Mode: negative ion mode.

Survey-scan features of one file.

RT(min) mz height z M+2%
0.90 602.734 2.8e1 - -
0.91 135.032 5.4e1 - -
0.91 318.746 7.0e1 - -
0.91 406.776 1.4e1 - -
0.93 535.039 4.9e1 - -
0.94 605.186 7.2e1 - -
0.94 261.078 7.1e1 - -
0.95 224.071 7.5e1 - -
0.95 346.063 7.1e1 - -
0.95 466.059 6.8e1 - -
0.95 306.080 6.7e1 - -
0.95 478.040 6.2e1 - -
0.95 590.981 3.1e1 - -
0.96 570.059 6.7e1 - -
0.96 493.004 6.1e1 - -
0.96 541.043 5.4e1 - -
0.96 360.722 5.3e1 - -
0.96 477.044 4.6e1 - -
0.96 458.029 3.4e1 - -
0.96 129.022 3.1e1 - -
0.97 525.975 7.3e1 - -
0.97 675.975 4.2e1 - -
0.97 378.005 3.8e1 - -
0.97 457.015 3.7e1 - -
0.97 165.912 3.7e1 - -
0.98 368.825 6.4e1 - -
1.00 748.899 5.1e1 - -
1.00 738.927 3.4e1 - -
1.00 846.884 3.2e1 - -
1.00 726.910 2.8e1 - -
1.01 477.033 4.7e1 - -
1.01 504.746 4.6e1 - -
1.01 627.915 2.3e1 - -
1.01 662.874 2.2e1 - -
1.01 797.816 2.0e1 - -
1.01 463.050 1.9e1 - -
1.01 560.022 1.8e1 - -
1.02 525.966 7.4e1 - -
1.03 493.003 3.7e1 - -
1.03 268.950 2.0e1 - -
1.03 833.781 1.9e1 - -
1.03 224.805 1.3e1 - -
1.04 535.042 3.8e1 - -
1.04 346.832 2.6e1 - -
1.04 213.883 1.3e1 - -
1.04 481.753 1.2e1 - -
1.05 247.847 3.9e1 - -
1.05 561.011 1.8e1 - -
1.05 493.987 1.8e1 - -
1.05 702.946 1.7e1 - -
1.06 286.812 3.8e1 - -
1.06 152.899 1.7e1 - -
1.06 145.016 1.5e1 - -
1.07 491.995 5.3e1 - -
1.07 248.852 2.4e1 - -
1.07 568.043 2.0e1 - -
1.07 763.858 1.8e1 - -
1.07 618.973 1.4e1 - -
1.08 173.016 2.7e1 - -
1.08 950.983 2.7e1 - -
1.08 737.062 2.2e1 - -
1.08 101.026 1.1e1 - -
1.09 524.969 3.9e1 - -
1.09 817.037 2.7e1 - -
1.09 322.861 1.7e1 - -
1.09 587.021 1.2e1 - -
1.09 376.043 1.0e1 - -
1.10 134.023 1.1e1 - -
1.11 643.172 1.5e1 - -
1.12 143.002 6.3e1 - -
1.12 137.013 3.9e1 - -
1.12 129.022 2.2e1 - -
1.13 145.020 8.1e0 - -
1.13 179.887 7.1e0 - -
1.14 538.938 2.5e1 - -
1.14 167.893 7.7e0 - -
1.15 323.900 3.1e1 - -
1.15 389.284 1.3e1 - -
1.15 224.886 1.2e1 - -
1.15 654.039 1.1e1 - -
1.15 183.019 1.1e1 - -
1.15 230.852 1.5e1 - -
1.15 563.921 7.1e0 - -
1.15 101.027 6.1e0 - -
1.16 615.876 9.2e0 - -
1.17 116.931 1.8e1 - -
1.17 662.883 1.0e1 - -
1.18 816.046 3.3e1 - -
1.18 247.850 2.5e1 - -
1.18 135.976 9.1e0 - -
1.20 307.089 3.9e1 - -
1.20 816.034 2.8e1 - -
1.20 361.976 2.5e1 - -
1.20 111.012 7.1e0 - -
1.21 391.044 6.2e1 1 -
1.21 254.084 3.6e1 - -
1.21 554.932 1.2e1 - -
1.21 323.033 2.6e1 - -
1.21 456.953 2.4e1 - -
1.21 617.963 1.8e1 - -
1.21 160.897 7.1e0 - -
1.21 773.054 7.1e0 - -
1.22 561.913 1.7e1 - -
1.22 869.016 1.3e1 - -
1.22 177.040 9.1e0 - -
1.23 254.079 4.0e1 - -
1.23 324.912 2.1e1 - -
1.24 401.959 4.1e1 - -
1.24 288.075 3.2e1 - -
1.24 176.029 2.1e1 - -
1.24 210.093 1.9e1 - -
1.24 576.864 9.4e0 - -
1.25 417.961 2.4e1 - -
1.25 129.021 1.0e1 - -
1.25 160.012 9.1e0 - -
1.26 566.046 1.3e1 - -
1.27 452.036 3.8e1 - -
1.27 603.018 1.4e1 - -
1.29 479.968 1.7e1 - -
1.29 273.097 9.1e0 - -
1.29 168.900 7.1e0 - -
1.30 137.012 4.4e1 - -
1.30 116.931 1.6e1 - -
1.31 781.226 6.6e1 - -
1.31 152.904 3.0e1 - -
1.31 163.062 2.1e1 - -
1.32 643.166 5.7e1 - -
1.32 488.981 2.6e1 - -
1.32 524.952 2.2e1 - -
1.32 538.923 2.1e1 - -
1.32 103.924 1.0e1 - -
1.33 177.033 9.1e0 - -
1.33 179.052 2.6e1 - -
1.33 517.908 7.1e0 - -
1.34 620.027 1.9e1 - -
1.34 387.882 1.7e1 - -
1.34 539.943 6.1e0 - -
1.35 764.076 2.2e1 - -
1.36 338.082 3.7e1 - -
1.36 950.971 1.4e1 - -
1.36 195.038 1.2e1 - -
1.36 831.014 1.0e1 - -
1.37 787.040 7.4e1 - -
1.37 466.060 2.9e1 - -
1.37 486.971 2.6e1 - -
1.37 354.070 1.4e1 - -
1.38 152.899 2.7e1 - -
1.38 386.029 1.1e1 - -
1.38 804.995 8.0e0 - -
1.38 755.024 5.7e1 - -
1.38 819.025 2.0e1 - -
1.38 328.067 1.7e1 - -
1.38 455.983 1.1e1 - -
1.39 525.969 3.1e1 - -
1.39 789.022 2.2e1 - -
1.39 494.930 1.8e1 - -
1.39 611.148 1.3e1 - -
1.39 167.890 1.0e1 - -
1.40 346.040 2.8e1 - -
1.40 232.956 1.2e1 - -
1.41 771.036 4.9e1 - -
1.41 689.077 2.5e1 - -
1.41 803.014 2.4e1 - -
1.41 741.028 2.0e1 - -
1.41 1124.095 1.2e1 - -
1.42 179.050 6.3e1 - -
1.42 764.036 5.5e1 - -
1.42 565.055 5.5e1 - -
1.42 330.044 4.4e1 - -
1.42 273.098 4.1e1 - -
1.42 458.967 3.1e1 - -
1.42 773.040 2.6e1 - -
1.42 389.477 2.0e1 - -
1.42 769.063 1.9e1 - -
1.42 673.090 9.1e0 - -
1.43 765.057 2.9e1 - -
1.43 1024.146 2.2e1 - -
1.43 356.997 1.9e1 - -
1.43 195.036 1.8e1 - -
1.43 135.977 1.7e1 - -
1.43 592.885 1.5e1 - -
1.43 1162.088 1.2e1 - -
1.44 665.106 5.1e1 - -
1.44 717.101 3.7e1 - -
1.44 853.929 1.3e1 - -
1.44 115.007 5.4e0 - -
1.44 456.959 6.9e1 - -
1.44 1056.142 4.9e1 - -
1.44 669.087 4.9e1 - -
1.44 354.070 4.6e1 - -
1.44 736.072 4.2e1 - -
1.44 718.031 4.1e1 - -
1.44 802.008 3.9e1 - -
1.44 346.036 3.2e1 - -
1.44 442.002 3.0e1 - -
1.44 697.112 2.9e1 - -
1.44 177.036 2.7e1 - -
1.44 653.126 2.3e1 - -
1.44 913.266 2.0e1 - -
1.44 1094.075 2.0e1 - -
1.44 846.028 1.9e1 - -
1.44 766.034 1.9e1 - -
1.44 1130.113 1.2e1 - -
1.44 996.140 1.1e1 - -
1.45 404.052 5.8e1 - -
1.45 772.043 2.7e1 - -
1.45 1022.129 1.3e1 - -
1.45 1002.225 1.2e1 - -
1.45 185.058 1.0e1 - -
1.46 338.072 6.9e1 - -
1.46 969.199 6.0e1 - -
1.46 705.054 5.0e1 1 -
1.46 160.010 4.7e1 - -
1.46 696.114 2.7e1 - -
1.46 554.931 2.7e1 - -
1.46 751.025 2.7e1 - -
1.46 135.060 1.6e1 - -
1.46 722.016 1.6e1 - -
1.46 486.007 1.1e1 - -
1.46 663.105 1.1e1 - -
1.47 969.183 6.2e1 - -
1.47 637.124 5.7e1 - -
1.47 1087.161 2.3e1 - -
1.47 1161.069 1.4e1 - -
1.47 870.987 1.1e1 - -
1.48 1052.152 3.3e1 - -
1.48 760.079 2.6e1 - -
1.48 255.090 2.0e1 - -
1.48 388.755 1.4e1 - -
1.48 274.109 1.4e1 - -
1.49 746.050 1.4e1 - -
1.50 392.041 5.8e1 - -
1.50 747.071 2.1e1 - -
1.50 541.057 5.1e1 - -
1.50 332.020 4.0e1 - -
1.50 778.101 1.4e1 - -
1.51 523.962 5.3e1 - -
1.51 467.998 3.5e1 - -
1.51 388.513 3.1e1 - -
1.51 898.975 1.2e1 - -
1.51 168.897 1.2e1 - -
1.51 479.940 8.6e0 - -
1.51 160.897 8.1e0 - -
1.52 829.998 5.9e1 1 -
1.52 388.521 3.8e1 - -
1.52 611.152 2.0e1 - -
1.52 779.079 1.4e1 - -
1.52 770.059 1.2e1 - -
1.53 777.082 3.9e1 - -
1.53 290.993 1.9e1 - -
1.54 259.023 4.7e1 - -
1.54 390.492 1.9e1 - -
1.54 116.930 1.4e1 - -
1.54 191.020 1.4e1 - -
1.54 167.887 1.0e1 - -
1.55 755.035 4.3e1 - -
1.55 274.995 3.7e1 - -
1.55 260.022 7.0e0 - -
1.56 226.886 1.9e1 - -
1.56 343.906 1.4e1 - -
1.56 112.991 9.3e0 - -
1.56 345.915 4.1e1 - -
1.56 756.022 2.0e1 - -
1.56 111.009 1.6e1 - -
1.57 389.461 2.6e1 - -
1.57 620.035 1.8e1 - -
1.57 546.870 1.2e1 - -
1.57 263.945 1.1e1 - -
1.57 507.982 1.0e1 - -
1.58 863.050 3.5e1 - -
1.58 833.021 2.4e1 1 -
1.58 865.035 2.0e1 - -
1.59 135.973 2.1e1 - -
1.60 493.948 1.9e1 - -
1.61 456.954 4.5e1 - -
1.61 748.075 1.0e1 - -
1.62 389.281 3.9e1 - -
1.62 152.901 2.9e1 - -
1.62 488.978 1.8e1 - -
1.62 913.259 1.6e1 - -
1.62 359.795 1.5e1 - -
1.63 878.009 9.1e0 - -
1.64 867.933 1.6e1 - -
1.64 511.939 7.9e0 - -
1.65 390.926 1.2e1 - -
1.65 528.922 7.4e0 - -
1.66 247.847 3.8e1 - -
1.66 116.021 9.1e0 - -
1.67 757.014 3.1e1 - -
1.67 1160.072 1.8e1 - -
1.67 469.993 1.5e1 - -
1.68 756.027 2.8e1 - -
1.68 115.005 2.0e1 - -
1.68 526.954 6.0e1 - -
1.68 818.043 5.1e1 - -
1.68 771.025 4.7e1 - -
1.68 161.990 2.6e1 - -
1.68 902.956 6.3e0 - -
1.69 769.058 4.9e1 - -
1.69 1192.070 3.9e1 - -
1.69 747.071 3.3e1 - -
1.69 523.976 2.4e1 - -
1.69 196.962 2.4e1 - -
1.69 720.028 2.0e1 - -
1.69 594.928 1.1e1 - -
1.69 452.960 1.0e1 - -
1.70 332.017 7.1e1 - -
1.70 389.717 4.6e1 - -
1.70 345.919 4.0e1 - -
1.70 210.007 1.8e1 - -
1.71 274.994 6.8e1 - -
1.71 1220.065 6.7e1 - -
1.71 542.010 5.3e1 - -
1.71 1190.054 5.3e1 - -
1.71 135.975 3.8e1 - -
1.71 1191.035 3.4e1 - -
1.71 778.080 3.0e1 - -
1.71 195.039 2.8e1 - -
1.71 146.031 2.8e1 - -
1.71 384.935 1.9e1 - -
1.71 697.138 1.8e1 - -
1.71 152.902 1.7e1 - -
1.71 539.924 1.4e1 - -
1.71 225.990 1.3e1 - -
1.71 407.001 1.1e1 - -
1.72 802.019 5.2e1 - -
1.72 1219.052 3.8e1 - -
1.72 1222.065 3.8e1 - -
1.72 928.970 2.2e1 - -
1.72 388.239 1.7e1 - -
1.72 927.976 1.7e1 - -
1.72 276.986 1.3e1 - -
1.72 749.080 8.1e0 - -
1.73 819.040 3.3e1 - -
1.73 951.210 1.2e1 - -
1.74 440.953 4.6e1 - -
1.74 390.386 1.8e1 - -
1.74 458.970 1.8e1 - -
1.74 486.961 5.6e1 - -
1.74 152.898 2.2e1 - -
1.74 196.895 1.2e1 - -
1.74 126.949 1.1e1 - -
1.74 191.996 9.5e0 - -
1.74 512.928 7.1e0 - -
1.75 540.059 1.2e1 - -
1.75 509.952 1.1e1 - -
1.77 356.139 2.8e1 - -
1.77 183.019 2.0e1 - -
1.78 612.130 1.6e1 - -
1.79 565.045 2.3e1 - -
1.79 188.058 1.6e1 - -
1.80 128.037 2.2e1 - -
1.80 382.019 1.3e1 - -
1.80 103.924 1.0e1 - -
1.80 434.140 1.0e1 - -
1.80 160.897 9.1e0 - -
1.81 116.932 1.5e1 - -
1.82 312.115 4.5e1 - -
1.82 1045.326 3.9e1 - -
1.82 162.892 5.1e0 - -
1.85 451.946 1.2e1 - -
1.85 1178.369 9.1e0 - -
1.85 111.014 6.1e0 - -
1.86 352.016 5.8e1 - -
1.86 468.098 5.1e1 - -
1.86 308.022 2.3e1 - -
1.86 353.006 1.0e1 - -
1.87 306.085 3.0e1 - -
1.88 180.068 6.7e1 - -
1.88 665.067 6.3e1 1 -
1.88 664.066 5.7e1 - -
1.88 309.125 2.4e1 - -
1.88 545.178 1.1e1 - -
1.88 103.924 9.1e0 - -
1.88 159.901 6.1e0 - -
1.89 344.049 6.3e1 - -
1.89 183.019 1.4e1 - -
1.90 631.172 3.9e1 - -
1.90 632.167 1.9e1 - -
1.90 615.130 1.3e1 - -
1.90 151.048 7.1e0 - -
1.91 1339.431 2.4e1 - -
1.91 117.023 1.2e1 - -
1.91 453.053 9.1e0 - -
1.91 111.011 7.1e0 - -
1.91 792.277 6.1e0 - -
1.91 326.117 7.6e1 1 -
1.93 779.216 1.9e1 - -
1.97 646.182 2.0e1 - -
1.97 116.932 1.5e1 - -
1.97 1008.310 1.5e1 - -
1.97 183.015 1.4e1 - -
1.97 698.103 1.1e1 - -
1.97 161.051 1.0e1 - -
1.97 151.901 6.1e0 - -
1.98 306.086 1.2e1 - -
2.00 343.114 2.4e1 - -
2.00 152.905 1.9e1 - -
2.00 179.061 8.6e0 - -
2.02 648.206 4.4e1 - -
